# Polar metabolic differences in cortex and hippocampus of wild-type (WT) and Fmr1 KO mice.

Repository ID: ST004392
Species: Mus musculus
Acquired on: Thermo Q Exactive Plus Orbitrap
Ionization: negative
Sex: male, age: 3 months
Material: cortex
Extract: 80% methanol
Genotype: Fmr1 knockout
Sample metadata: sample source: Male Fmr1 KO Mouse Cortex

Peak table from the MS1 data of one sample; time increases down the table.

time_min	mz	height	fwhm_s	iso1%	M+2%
2.04	387.239	3.9e4	6	-	-
2.05	613.783	3.6e5	4	-	-
2.05	549.447	3.2e5	4	-	-
2.05	549.648	3.2e5	4	-	-
2.05	549.848	3.1e5	4	-	-
2.05	558.049	2.7e5	3	-	-
2.05	550.049	2.6e5	4	-	-
2.05	687.311	2.3e5	4	42	-
2.05	607.783	1.5e5	4	59	-
2.05	596.776	1.5e5	4	47	-
2.05	608.034	1.2e5	4	-	-
2.05	541.045	1.1e5	3	-	-
2.05	621.041	9.6e4	3	-	-
2.05	628.552	8.7e4	4	-	-
2.05	697.563	8.4e4	4	112	-
2.05	610.288	8.2e4	4	-	-
2.05	555.053	8.1e4	4	-	-
2.05	555.454	8.0e4	6	-	-
2.05	558.451	7.9e4	4	-	-
2.05	610.538	7.9e4	4	-	-
2.05	617.800	7.7e4	4	69	-
2.05	637.971	7.5e4	5	62	-
2.05	530.280	7.3e4	7	-	-
2.05	550.249	7.1e4	4	-	-
2.05	652.256	6.8e4	6	35	-
2.05	607.280	6.4e4	4	-	-
2.05	330.149	6.3e4	4	-	-
2.05	431.229	6.2e4	6	-	-
2.05	618.787	5.9e4	4	-	-
2.05	558.651	5.7e4	4	-	-
2.05	241.108	4.9e4	6	-	-
2.05	648.243	4.7e4	7	-	-
2.05	563.455	4.7e4	4	-	-
2.05	628.302	4.7e4	4	-	-
2.05	651.320	4.6e4	8	69	-
2.05	436.173	4.4e4	6	-	-
2.05	371.231	4.3e4	7	-	-
2.05	632.248	4.0e4	10	57	-
2.05	405.215	3.5e4	9	-	-
2.05	380.257	3.5e4	12	-	-
2.05	422.157	3.3e4	7	-	-
2.05	276.091	3.2e4	7	-	-
2.07	828.728	3.9e5	6	122	-
2.07	206.082	2.9e5	7	-	-
2.07	165.055	2.8e5	7	-	-
2.07	830.062	2.1e5	6	-	-
2.07	804.710	2.1e5	6	92	-
2.07	381.124	1.9e5	6	18	-
2.07	557.848	1.9e5	3	-	-
2.07	207.012	1.8e5	9	-	-
2.07	541.245	1.7e5	4	-	-
2.07	697.814	1.7e5	3	-	-
2.07	555.254	1.6e5	4	-	-
2.07	558.250	1.5e5	4	-	-
2.07	618.050	1.3e5	4	-	-
2.07	232.065	1.3e5	6	-	-
2.07	500.207	1.2e5	4	-	-
2.07	273.092	1.2e5	8	-	-
2.07	597.027	1.2e5	4	59	-
2.07	541.446	1.1e5	4	-	-
2.07	229.155	9.0e4	6	-	-
2.07	498.192	8.0e4	6	-	-
2.07	152.534	7.9e4	4	-	-
2.07	273.128	7.5e4	3	-	-
2.07	342.167	7.5e4	4	-	-
2.07	261.134	6.9e4	4	-	-
2.07	243.160	6.8e4	3	-	-
2.07	316.167	6.4e4	8	-	-
2.07	676.558	6.3e4	3	102	-
2.07	563.856	6.2e4	3	-	-
2.07	685.285	6.2e4	6	45	-
2.07	173.117	6.1e4	19	-	-
2.07	618.535	5.7e4	5	90	-
2.07	541.647	4.9e4	3	-	-
2.07	551.001	4.3e4	3	-	-
2.07	300.193	4.3e4	7	-	-
2.07	334.177	4.2e4	6	-	-
2.07	243.135	3.6e4	4	-	-
2.07	221.118	3.5e4	17	-	-
2.07	257.176	3.5e4	7	-	-
2.07	301.166	3.4e4	6	-	-
2.07	306.077	1.5e5	8	-	-
2.07	460.176	1.4e5	6	19	-
2.07	527.284	1.2e5	9	33	-
2.07	456.181	9.2e4	5	-	-
2.07	391.199	7.8e4	7	-	-
2.07	432.181	7.6e4	4	-	-
2.07	344.183	6.6e4	4	-	-
2.07	694.569	5.2e4	6	131	-
2.07	315.181	4.6e4	6	-	-
2.07	502.223	4.4e4	4	-	-
2.07	650.255	4.2e4	6	-	-
2.07	512.207	4.1e4	6	-	-
2.07	695.818	4.1e4	6	-	-
2.07	488.273	4.1e4	4	-	-
2.07	356.183	4.0e4	4	-	-
2.07	479.301	3.9e4	9	-	-
2.07	472.212	3.8e4	4	-	-
2.07	645.330	3.7e4	9	-	-
2.07	476.207	3.5e4	7	-	-
2.09	170.027	1.9e5	13	-	-
2.09	687.060	1.3e5	6	107	-
2.09	352.134	5.0e4	6	-	-
2.09	516.202	4.7e4	6	-	-
2.09	361.164	3.8e4	4	-	-
2.09	434.197	3.5e4	7	-	-
2.09	624.555	3.4e4	4	-	-
2.10	409.155	8.4e4	19	27	-
2.10	632.327	3.4e4	12	-	-
2.12	728.153	1.6e5	9	-	-
2.12	172.097	7.5e4	22	-	-
2.14	131.035	1.5e5	6	-	-
2.14	217.065	8.2e4	17	-	-
2.14	222.026	5.9e4	22	-	-
2.14	116.906	4.8e4	16	-	-
2.14	218.103	4.0e4	25	-	-
2.14	766.540	3.7e4	17	-	-
2.17	118.903	6.8e4	10	-	-
2.17	277.123	4.3e4	19	-	-
2.17	229.029	3.8e4	25	-	-
2.17	123.901	3.8e4	41	-	-
2.17	90.970	3.5e4	12	-	-
2.19	241.119	4.2e4	16	-	-
2.21	271.051	7.2e4	20	7	-
2.21	202.073	5.1e4	6	-	-
2.21	182.045	4.3e4	10	-	-
2.21	119.060	4.0e4	36	-	-
2.21	822.585	3.7e4	20	-	-
2.24	76.969	3.9e5	9	-	-
2.31	213.963	2.4e5	17	9	-
2.31	220.064	1.2e5	32	16	-
2.31	134.006	5.4e4	26	-	-
2.31	183.067	5.4e4	23	-	-
2.31	201.077	5.3e4	7	-	-
2.31	156.056	5.2e4	15	-	-
2.31	211.073	4.2e4	6	-	-
2.31	228.089	3.6e4	23	-	-
2.34	131.035	2.4e5	6	-	-
2.34	91.029	2.3e5	7	-	-
2.34	171.067	2.1e5	16	-	-
2.34	130.040	2.0e5	25	-	-
2.34	147.067	1.1e5	29	-	-
2.34	144.056	9.6e4	26	-	-
2.34	146.071	9.2e4	23	-	-
2.34	213.089	8.2e4	4	-	-
2.34	198.078	7.9e4	16	-	-
2.34	160.051	7.2e4	6	-	-
2.34	210.078	6.7e4	6	-	-
2.34	187.062	6.1e4	16	-	-
2.34	133.040	5.7e4	15	-	-
2.34	173.046	5.7e4	15	-	-
2.34	200.093	5.0e4	7	-	-
2.34	116.024	5.0e4	6	-	-
2.34	119.024	4.9e4	32	-	-
2.34	216.089	4.8e4	23	-	-
2.34	158.071	4.3e4	13	-	-
2.34	184.062	4.2e4	6	-	-
2.34	165.077	4.2e4	13	-	-
2.34	203.093	3.9e4	6	-	-
2.34	94.028	3.6e4	36	-	-
2.34	108.055	3.5e4	10	-	-
2.34	155.070	3.4e4	23	-	-
2.34	162.957	3.3e4	31	-	-
2.36	110.035	5.0e4	17	-	-
2.36	255.228	4.3e4	6	-	-
2.38	88.039	2.1e5	66	-	-
2.38	138.019	6.5e4	33	-	-
2.38	174.022	3.5e4	20	-	-
2.41	131.070	1.1e5	20	-	-
2.41	137.023	5.0e4	22	-	-
2.41	723.357	4.0e4	32	-	-
2.41	100.984	3.3e4	103	-	-
2.43	142.050	3.7e4	52	-	-
2.46	145.051	3.5e5	15	-	-
2.46	90.008	2.2e5	10	-	-
2.46	148.051	2.1e5	28	-	-
2.46	121.051	2.0e5	25	-	-
2.46	92.024	2.0e5	16	-	-
2.46	82.028	1.9e5	41	-	-
2.46	157.051	1.8e5	16	-	-
2.46	105.045	1.8e5	39	-	-
2.46	136.050	1.7e5	22	-	-
2.46	159.067	1.6e5	16	-	-
2.46	82.040	1.6e5	7	-	-
2.46	133.051	1.5e5	25	-	-
2.46	122.035	1.5e5	7	-	-
2.46	163.062	1.5e5	29	-	-
2.46	186.078	1.3e5	28	-	-
2.46	124.050	1.3e5	7	-	-
2.46	162.066	1.1e5	25	-	-
2.46	81.044	1.1e5	35	-	-
2.46	175.062	1.0e5	26	-	-
2.46	108.019	9.5e4	61	-	-
2.46	138.066	8.8e4	9	-	-
2.46	188.092	8.3e4	58	-	-
2.46	110.035	8.2e4	20	-	-
2.46	177.077	8.0e4	16	-	-
2.46	172.062	7.5e4	15	-	-
2.46	114.018	7.1e4	23	-	-
2.46	93.008	6.8e4	52	-	-
2.46	95.024	6.7e4	39	-	-
2.46	189.077	6.6e4	33	-	-
2.46	108.055	5.8e4	20	-	-
2.46	158.046	5.8e4	10	-	-
2.46	146.035	5.6e4	16	-	-
2.46	111.055	5.6e4	12	-	-
2.46	225.089	5.4e4	15	-	-
2.46	190.073	5.4e4	15	-	-
2.46	152.045	4.4e4	7	-	-
2.46	174.078	4.4e4	9	-	-
2.46	160.062	4.2e4	4	-	-
2.46	161.082	4.1e4	31	-	-
2.46	162.078	4.1e4	6	-	-
2.46	164.046	4.0e4	15	-	-
2.46	133.059	4.0e4	7	-	-
2.46	138.030	3.8e4	13	-	-
2.46	150.030	3.8e4	13	-	-
2.46	214.073	3.6e4	6	-	-
2.46	166.061	3.5e4	20	-	-
2.46	191.093	3.4e4	17	-	-
2.46	123.019	3.4e4	36	-	-
2.48	134.071	4.5e4	9	-	-
2.51	938.485	3.5e4	6	-	-
2.55	929.474	3.5e4	29	-	-
2.55	103.058	3.4e4	62	-	-
2.58	125.034	3.1e5	7	-	-
2.58	88.039	1.9e5	46	-	-
2.58	101.059	1.4e5	25	-	-
2.58	182.988	5.0e4	56	-	-
2.58	77.968	3.3e4	80	-	-
2.60	91.029	1.9e5	15	-	-
2.60	135.944	4.9e4	59	-	-
2.60	186.114	3.6e4	108	-	-
2.60	184.062	3.4e4	7	-	-
2.60	74.989	3.2e4	54	-	-
2.63	254.698	3.6e4	4	-	-
2.63	78.707	3.5e4	17	-	-
2.65	83.024	3.8e5	6	-	-
2.65	165.978	5.7e4	17	-	-
2.67	78.744	3.8e4	7	-	-
2.70	99.019	5.7e4	29	-	-
2.75	115.075	2.5e5	36	-	-
2.75	101.059	1.5e5	10	-	-
2.75	928.471	7.0e4	41	-	-
2.80	121.028	3.2e5	26	-	-
2.80	143.107	2.6e5	17	-	-
2.80	136.996	3.8e4	111	-	-
2.84	91.029	2.3e5	9	-	-
2.84	122.043	8.6e4	7	-	-
2.89	165.018	4.5e4	39	-	-
2.89	553.259	3.4e4	29	-	-
2.89	239.105	3.3e4	14	-	-
2.92	130.040	1.9e5	19	-	-
2.92	172.062	7.3e4	19	-	-
2.92	279.057	4.6e4	22	-	-
2.92	119.060	4.4e4	17	-	-
2.92	119.024	4.4e4	13	-	-
2.92	127.050	4.1e4	45	-	-
2.92	201.077	4.0e4	22	-	-
2.92	200.093	3.9e4	17	-	-
2.92	156.056	3.8e4	20	-	-
2.92	164.046	3.5e4	17	-	-
2.92	191.093	3.5e4	19	-	-
2.94	145.051	3.5e5	20	-	-
2.94	91.029	2.3e5	4	-	-
2.94	134.035	1.6e5	20	-	-
2.94	133.051	1.4e5	20	-	-
2.94	149.046	7.2e4	19	-	-
2.94	173.046	6.1e4	19	-	-
2.94	202.073	5.7e4	16	-	-
2.94	190.073	4.5e4	17	-	-
2.94	188.057	3.8e4	11	-	-
2.94	160.062	3.7e4	10	-	-
2.94	162.078	3.5e4	11	-	-
2.94	614.287	1.4e5	14	85	-
2.96	121.028	3.8e5	9	-	-
2.96	122.043	1.7e5	7	-	-
2.96	614.537	1.6e5	13	61	-
2.96	621.545	5.3e4	10	-	-
2.96	819.386	5.3e4	16	91	-
2.96	621.294	3.9e4	17	81	-
2.99	133.086	2.5e5	14	-	-
2.99	90.008	2.3e5	33	-	-
2.99	131.035	1.8e5	14	-	-
2.99	144.056	8.9e4	17	-	-
2.99	213.089	6.1e4	17	-	-
2.99	722.353	5.0e4	17	-	-
2.99	89.013	4.3e4	13	-	-
2.99	567.275	3.6e4	26	37	-
2.99	158.071	3.5e4	7	-	-
2.99	83.049	3.4e4	22	-	-
3.01	147.067	9.9e4	19	-	-
3.01	146.035	6.0e4	19	-	-
3.01	191.057	5.5e4	55	-	-
3.01	161.082	4.4e4	11	-	-
3.01	133.059	4.4e4	19	-	-
3.01	174.066	3.8e4	13	-	-
3.01	164.082	3.6e4	16	-	-
3.01	174.078	3.5e4	13	-	-
3.02	263.065	5.0e4	26	9	-
3.06	277.060	1.2e5	24	-	-
3.06	304.079	7.9e4	10	-	-
3.06	165.077	4.2e4	19	-	-
3.08	99.019	5.6e4	19	-	-
3.08	150.030	3.2e4	20	-	-
3.11	76.969	3.9e5	6	-	-
3.11	158.081	6.0e4	51	-	-
3.11	170.081	3.4e4	74	-	-
3.11	148.043	3.2e4	56	-	-
3.13	121.028	3.9e5	10	9	-
3.13	203.049	5.3e4	39	-	-
3.14	610.792	3.7e4	13	88	-
3.15	117.054	2.6e5	32	8	-
3.15	604.035	1.8e5	20	-	-
3.18	604.286	1.4e5	16	7	-
3.18	218.049	1.1e5	37	-	-
3.18	194.905	8.5e4	103	-	-
3.18	805.717	6.5e4	22	99	-
3.18	409.155	5.1e4	29	-	-
3.18	198.954	4.8e4	81	-	-
3.18	201.124	4.2e4	30	-	-
3.18	611.043	4.0e4	11	-	-
3.18	151.039	3.6e4	91	-	-
3.20	232.119	7.6e4	52	-	-
3.20	928.973	5.2e4	68	-	-
3.20	204.913	3.4e4	38	-	-
3.23	91.029	2.1e5	4	-	-
3.23	128.034	1.5e5	30	-	-
3.23	603.784	1.5e5	19	-	-
3.23	604.537	7.7e4	14	-	-
3.23	151.050	7.2e4	27	-	-
3.23	177.041	3.3e4	39	-	-
3.23	820.572	3.2e4	25	-	-
3.25	132.056	3.7e5	4	-	-
3.25	131.035	1.1e5	7	-	-
3.25	99.007	6.6e4	29	-	-
3.25	805.381	5.0e4	14	-	-
3.25	96.008	4.6e4	10	-	-
3.25	99.019	3.7e4	19	-	-
3.25	116.024	3.6e4	12	-	-
3.27	228.089	3.8e4	4	-	-
3.30	176.038	3.7e5	40	-	-
3.32	188.001	8.0e4	14	-	-
3.32	182.012	4.4e4	30	-	-
3.35	248.080	3.3e4	4	-	-
3.40	113.034	1.0e5	22	-	-
3.40	154.946	3.9e4	56	-	-
3.40	199.133	3.6e4	36	-	-
3.40	78.965	3.3e4	32	-	-
3.42	210.007	2.5e5	30	-	-
3.42	87.044	2.0e5	25	-	-
3.44	134.046	3.8e5	22	-	-
3.49	91.029	2.0e5	10	-	-
3.49	258.921	4.8e4	36	-	-
3.49	200.093	4.0e4	20	-	-
3.49	108.055	3.7e4	9	-	-
3.49	116.024	3.6e4	9	-	-
3.49	210.078	3.2e4	9	-	-
3.52	131.035	1.0e5	12	-	-
3.52	101.944	7.0e4	29	-	-
3.52	190.073	4.1e4	7	-	-
3.52	722.688	3.6e4	13	-	-
3.52	161.082	3.3e4	13	-	-
3.54	164.115	6.1e4	162	-	-
3.57	87.044	2.1e5	12	-	-
3.59	133.991	1.6e5	10	-	-
3.59	80.964	8.0e4	93	-	-
3.59	93.044	5.8e4	20	-	-
3.59	213.143	4.1e4	115	-	-
3.61	210.078	4.1e4	10	-	-
3.64	263.044	8.9e4	20	-	-
3.64	255.089	7.2e4	30	-	-
3.64	180.033	5.8e4	25	-	-
3.64	94.028	4.4e4	27	-	-
3.64	265.041	3.3e4	19	-	-
3.66	137.034	1.8e5	36	-	-
3.66	129.091	1.6e5	39	-	-
3.66	614.537	7.4e4	12	-	-
3.66	231.135	6.5e4	32	-	-
3.66	102.000	5.0e4	12	-	-
3.66	194.049	3.6e4	42	-	-
3.67	237.091	4.2e4	52	-	-
3.69	290.063	4.6e4	7	-	-
3.71	88.039	2.0e5	35	-	-
3.71	228.070	3.4e4	15	-	-
3.73	133.991	3.0e5	9	-	-
3.73	143.107	2.7e5	66	-	-
3.76	227.067	2.9e5	20	-	-
3.76	121.028	2.7e5	26	-	-
3.76	82.028	2.5e5	36	-	-
3.76	114.018	9.8e4	33	-	-
3.76	86.023	9.6e4	17	-	-
3.76	134.040	8.3e4	7	-	-
3.76	494.164	7.2e4	16	30	-
3.76	152.045	5.6e4	16	-	-
3.76	123.019	5.0e4	32	-	-
3.76	166.061	4.9e4	13	-	-
3.76	166.065	3.5e4	17	-	-
3.81	80.964	1.1e5	27	-	-
3.81	177.022	9.1e4	24	-	-
